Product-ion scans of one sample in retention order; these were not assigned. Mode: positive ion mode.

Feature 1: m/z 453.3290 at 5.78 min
productMz: [86.069,105.042,121.078,133.078,173.113,199.129,211.093,337.261,346.258,450.298,451.310,453.329]
i: [4,3,3,4,2,3,4,4,3,6,20,100]

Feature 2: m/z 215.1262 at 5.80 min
productMz: [91.026,105.043,115.029,116.037,117.045,129.046,130.054,131.025,131.061,133.040,142.056,143.063,144.068,145.043,145.078,157.080,158.084,159.059,159.097,172.102,187.128,215.126]
i: [22,26,27,16,14,17,11,21,64,11,14,30,12,100,38,19,11,20,14,10,19,26]

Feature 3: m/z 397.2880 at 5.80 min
productMz: [95.058,107.059,109.039,121.075,123.055,133.080,145.079,149.112,161.111,163.128,167.118,175.127,179.123,180.126,199.130,249.170,250.173,305.236,306.237,323.242,395.205,397.288]
i: [8,8,6,4,4,4,4,7,5,4,5,4,31,5,4,7,8,100,19,5,4,17]

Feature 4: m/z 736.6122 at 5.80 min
productMz: [135.094,184.054,236.134,337.262,357.121,423.260,456.367,457.358,474.375,475.382,476.387,479.306,480.369,485.108,498.375,499.380,500.388,599.500,733.445,733.486,734.473,736.612]
i: [1,3,12,1,1,1,5,2,40,8,1,1,5,1,19,5,1,1,2,3,2,100]

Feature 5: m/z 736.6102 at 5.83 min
productMz: [144.080,162.090,184.057,236.133,237.139,256.096,293.201,369.299,456.363,457.366,467.315,474.374,475.380,476.381,480.367,498.374,499.380,537.315,599.501,733.479,734.479,736.612]
i: [4,1,1,9,2,1,1,1,5,2,1,36,14,1,5,16,3,2,2,2,1,100]

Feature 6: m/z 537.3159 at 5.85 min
productMz: [86.067,187.126,256.249,273.133,274.138,275.138,287.151,291.142,303.144,304.148,305.160,306.165,505.288,506.295,535.304,537.316]
i: [1,1,1,38,7,1,1,1,5,1,13,3,2,1,1,100]

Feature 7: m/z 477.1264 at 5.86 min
productMz: [157.078,159.059,251.036,307.095,337.268,338.267,363.164,369.198,371.216,428.094,429.098,431.079,432.084,445.104,446.108,447.111,448.113,461.199,475.246,475.299,477.127]
i: [1,1,5,4,1,1,5,1,2,5,2,12,3,3,100,36,5,2,1,1,75]

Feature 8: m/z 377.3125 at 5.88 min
productMz: [93.042,107.060,121.078,129.046,135.093,142.055,149.111,157.080,158.083,159.096,160.099,171.096,173.111,183.097,195.101,197.113,199.129,237.151,251.168,252.172,253.180,377.312]
i: [4,5,6,3,4,10,13,100,12,51,8,9,3,5,3,5,4,4,5,3,4,74]

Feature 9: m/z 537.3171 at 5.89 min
productMz: [86.068,105.044,132.073,229.108,233.139,256.246,257.142,273.134,282.266,283.274,305.165,428.240,493.201,495.302,496.299,497.299,505.280,535.298,537.315]
i: [4,3,5,4,3,4,4,28,6,3,13,3,3,10,4,3,4,19,100]

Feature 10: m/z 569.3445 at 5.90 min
productMz: [86.069,215.125,222.097,229.110,269.140,269.191,271.124,272.122,273.133,274.138,287.150,288.150,291.148,305.162,306.162,317.155,319.178,566.316,566.357,567.215,567.343,569.345]
i: [1,1,1,1,2,1,1,1,36,5,6,2,1,24,6,1,2,1,1,1,5,100]

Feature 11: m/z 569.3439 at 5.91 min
productMz: [187.135,189.105,255.127,271.114,272.118,273.134,274.141,287.147,288.156,301.203,303.140,305.162,306.143,317.199,318.198,319.171,319.210,537.320,566.300,567.332,567.365,569.344]
i: [2,2,2,4,2,23,3,15,3,4,2,15,2,3,3,2,3,3,2,7,8,100]

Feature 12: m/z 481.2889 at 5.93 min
productMz: [355.216,356.219,357.221,373.226,481.289]
i: [44,11,1,1,100]

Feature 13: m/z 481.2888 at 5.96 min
productMz: [124.914,355.216,356.220,357.222,373.226,374.228,479.338,481.288]
i: [1,48,12,1,1,1,1,100]

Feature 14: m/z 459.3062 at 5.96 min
productMz: [93.043,95.058,107.059,121.077,131.061,133.077,135.093,145.079,147.095,149.111,150.113,163.127,173.076,189.072,191.088,199.130,219.194,227.128,231.124,245.139,315.220,316.225]
i: [8,11,19,10,7,7,10,9,19,81,15,22,9,7,27,8,29,10,13,21,100,22]

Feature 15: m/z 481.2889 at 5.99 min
productMz: [81.042,86.071,95.058,121.078,124.915,129.049,142.926,215.123,235.082,333.234,337.260,355.216,356.219,357.221,358.251,374.236,403.284,461.194,479.210,479.266,479.308,481.288]
i: [1,1,1,1,1,1,1,2,1,2,2,47,8,1,1,1,1,1,1,2,4,100]

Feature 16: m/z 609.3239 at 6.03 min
productMz: [119.063,123.089,175.128,189.034,225.114,295.218,325.202,326.205,365.184,381.180,495.253,496.253,531.235,559.238,560.229,577.248,591.260,606.418,606.494,607.325,607.399,609.325]
i: [8,7,7,6,6,5,21,20,9,11,16,5,16,6,7,6,12,10,6,6,16,100]

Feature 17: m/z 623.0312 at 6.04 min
productMz: [269.924,289.932,291.927,331.945,333.938,351.954,353.946,393.964,413.969,415.964,455.982,457.977,475.989,477.984,478.987,540.004,541.006,558.014,623.032]
i: [5,6,5,13,5,7,4,25,13,14,21,7,23,33,4,100,12,31,97]

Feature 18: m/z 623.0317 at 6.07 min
productMz: [269.922,290.914,311.937,331.944,351.954,373.957,393.967,413.972,415.967,455.981,457.979,475.990,477.985,478.979,540.003,541.005,558.016,623.031]
i: [4,4,4,7,6,4,18,11,11,16,5,16,32,4,78,9,24,100]

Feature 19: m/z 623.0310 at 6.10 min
productMz: [269.925,289.932,290.915,329.949,331.945,333.940,351.951,353.947,373.960,393.964,413.972,415.965,455.983,457.977,475.990,477.985,540.004,541.007,558.015,623.032]
i: [5,7,4,4,12,4,7,5,5,24,13,14,17,6,21,38,96,10,31,100]

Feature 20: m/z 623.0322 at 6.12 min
productMz: [269.926,289.933,290.914,331.945,333.941,351.951,353.953,373.957,393.964,395.960,413.970,415.968,455.983,457.979,475.990,477.984,478.978,540.004,541.010,558.015,559.022,623.032]
i: [5,7,4,12,6,7,5,7,22,5,13,15,18,6,23,35,5,100,10,34,5,99]

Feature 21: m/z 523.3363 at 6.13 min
productMz: [86.067,95.057,184.055,213.110,259.151,273.133,274.143,303.141,304.148,305.159,323.138,337.268,423.193,424.196,466.675,481.302,505.314,506.331,520.305,521.233,521.323,523.338]
i: [1,1,11,1,3,2,1,1,1,2,8,1,8,3,1,1,2,1,1,1,6,100]

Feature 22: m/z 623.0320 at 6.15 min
productMz: [289.933,290.915,331.946,351.951,353.945,393.964,395.960,411.974,413.972,415.968,455.984,457.980,475.990,477.985,540.004,541.003,558.016,559.022,623.032]
i: [6,4,10,8,4,18,5,4,14,11,17,4,19,31,97,9,30,4,100]

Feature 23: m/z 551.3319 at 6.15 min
productMz: [86.068,165.107,177.107,215.128,245.138,273.142,283.193,301.168,301.205,302.206,319.180,320.176,321.242,345.236,497.324,548.402,549.309,549.369,551.332]
i: [3,3,2,3,4,3,3,4,39,7,17,4,3,2,2,2,3,6,100]

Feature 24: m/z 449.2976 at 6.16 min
productMz: [105.043,121.039,176.043,184.960,187.130,215.126,229.142,447.287,447.340,449.299]
i: [3,3,2,3,2,4,2,5,4,100]

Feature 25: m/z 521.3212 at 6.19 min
productMz: [95.058,104.080,123.056,184.054,273.128,277.183,287.150,337.270,481.278,518.362,519.298,519.362,521.319]
i: [3,3,4,24,4,3,5,3,3,4,6,5,100]

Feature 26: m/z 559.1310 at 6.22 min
productMz: [86.066,107.062,149.023,155.064,176.050,223.049,225.026,226.029,286.997,301.051,349.248,355.060,356.061,357.058,358.059,361.015,497.323,526.142,557.163,559.129]
i: [5,3,3,3,4,9,4,4,3,4,2,5,3,8,4,2,3,4,3,100]

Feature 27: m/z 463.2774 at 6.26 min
productMz: [131.022,355.216,356.221,357.221,373.228,463.277]
i: [1,34,9,1,1,100]

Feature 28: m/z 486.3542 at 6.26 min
productMz: [95.057,107.060,109.038,109.075,125.109,135.058,135.094,145.079,147.095,149.110,150.114,163.125,173.075,191.088,192.091,219.196,220.198,227.127,231.122,245.139,315.221,316.224]
i: [6,4,10,4,4,6,8,6,9,40,9,5,6,28,5,12,6,10,7,12,100,22]

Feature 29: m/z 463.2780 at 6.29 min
productMz: [99.052,131.020,184.866,184.960,213.110,230.140,355.215,356.219,357.220,461.314,461.355,463.278]
i: [1,2,1,1,1,1,39,11,3,1,2,100]

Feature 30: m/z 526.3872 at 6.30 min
productMz: [95.061,160.101,173.112,181.065,193.100,273.136,287.157,303.142,339.284,523.337,524.342]
i: [2,2,2,3,3,4,2,4,3,100,56]

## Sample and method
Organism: Heterobasidion occidentale
Acquired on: impact HD
Run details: setting: wild collected, mushroom festival, rural; extract: methanol; material: mushroom fruiting body tissue
Title: Mount Pisgah Mushrooms 2019 Samples
